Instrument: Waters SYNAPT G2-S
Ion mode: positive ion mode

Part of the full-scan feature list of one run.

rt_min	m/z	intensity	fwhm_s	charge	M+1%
17.87	476.304	7.3e2	191	-	-
17.87	328.206	7.0e2	114	-	-
17.87	821.734	6.9e2	65	-	-
17.87	235.180	4.7e2	57	-	-
17.87	765.209	4.7e2	29	-	-
17.87	269.977	2.8e2	29	-	-
17.92	125.071	1.5e3	253	-	-
17.92	219.187	1.3e3	122	-	-
17.92	407.334	6.1e2	111	-	-
17.92	732.545	4.9e2	45	-	-
17.92	311.207	4.0e2	42	-	-
17.92	132.103	3.1e2	45	-	-
18.00	806.716	6.9e2	89	-	-
18.00	354.284	6.8e2	249	-	-
18.00	652.408	6.5e2	138	-	-
18.00	261.195	6.0e2	196	-	-
18.00	111.092	5.8e2	86	-	-
18.00	376.356	5.0e2	162	-	-
18.00	309.186	4.9e2	17	-	-
18.00	282.205	4.2e2	94	-	-
18.00	283.262	3.3e2	29	-	-
18.06	431.082	5.1e2	101	-	-
18.06	402.358	4.5e2	33	-	-
18.06	766.683	4.2e2	69	-	-
18.06	324.201	3.7e2	61	-	-
18.06	740.459	2.8e2	25	-	-
18.14	133.086	1.5e3	261	-	-
18.14	327.200	1.5e3	240	-	-
18.14	210.185	1.1e3	256	-	-
18.14	199.180	1.1e3	106	-	-
18.14	105.034	9.1e2	253	-	-
18.14	284.025	9.0e2	159	-	-
18.14	836.750	6.8e2	42	-	-
18.14	268.299	5.8e2	61	-	-
18.14	101.060	5.6e2	134	-	-
18.14	780.702	5.5e2	89	-	-
18.14	768.705	5.4e2	143	-	-
18.14	271.152	5.3e2	49	-	-
18.14	262.180	4.9e2	134	-	-
18.20	177.112	1.1e3	203	-	-
18.20	363.309	8.0e2	90	-	-
18.20	615.177	7.9e2	187	-	-
18.20	838.764	7.2e2	89	-	-
18.20	247.181	4.5e2	49	-	-
18.26	285.334	1.1e3	154	-	-
18.26	371.104	6.8e2	17	-	-
18.26	782.723	6.3e2	44	-	-
18.26	831.684	5.5e2	49	-	-
18.26	445.081	4.2e2	29	-	-
18.26	828.261	4.2e2	45	-	-
18.26	123.117	3.9e2	45	-	-
18.34	779.147	1.1e3	81	-	-
18.34	241.235	6.6e2	102	-	-
18.34	835.745	6.3e2	126	-	-
18.34	838.781	6.1e2	70	1	80
18.34	358.011	5.9e2	97	-	-
18.34	277.190	5.7e2	37	-	-
18.34	241.271	5.5e2	86	-	-
18.34	457.270	4.1e2	106	-	-
18.34	765.221	4.0e2	65	-	-
18.34	165.138	3.8e2	37	-	-
18.40	823.745	7.5e2	40	-	-
18.40	824.751	6.9e2	77	-	-
18.40	644.494	5.2e2	130	-	-
18.40	681.487	4.6e2	94	-	-
18.40	195.113	4.5e2	20	-	-
18.40	817.653	3.7e2	29	-	-
18.48	124.087	1.7e3	219	-	-
18.48	354.283	7.6e2	146	-	-
18.48	322.211	7.5e2	175	-	-
18.48	162.092	6.0e2	211	-	-
18.48	176.108	5.6e2	25	-	-
18.48	797.740	5.6e2	126	-	-
18.48	198.991	5.3e2	261	-	-
18.48	521.133	4.6e2	61	-	-
18.48	135.080	4.6e2	37	-	-
18.48	340.394	3.4e2	49	-	-
18.54	808.724	1.1e3	24	-	-
18.54	520.331	6.9e2	216	-	-
18.54	365.157	6.7e2	86	-	-
18.54	184.181	6.0e2	74	-	-
18.54	431.087	5.6e2	40	-	-
18.54	319.283	4.9e2	33	-	-
18.54	211.181	4.4e2	44	-	-
18.54	590.421	3.7e2	29	-	-
18.54	129.055	3.5e2	77	-	-
18.54	298.077	3.1e2	33	-	-
18.54	184.169	2.9e2	49	-	-
18.62	399.249	9.9e2	268	-	-
18.62	796.724	9.8e2	69	-	-
18.62	237.079	9.2e2	86	-	-
18.62	223.216	6.8e2	122	-	-
18.62	374.339	6.2e2	102	-	-
18.62	430.093	4.9e2	33	-	-
18.62	427.388	4.6e2	42	-	-
18.62	611.358	3.5e2	42	-	-
18.62	843.676	3.1e2	33	-	-
18.68	182.190	1.3e3	187	-	-
18.68	837.754	7.7e2	85	-	-
18.68	835.756	7.0e2	24	-	-
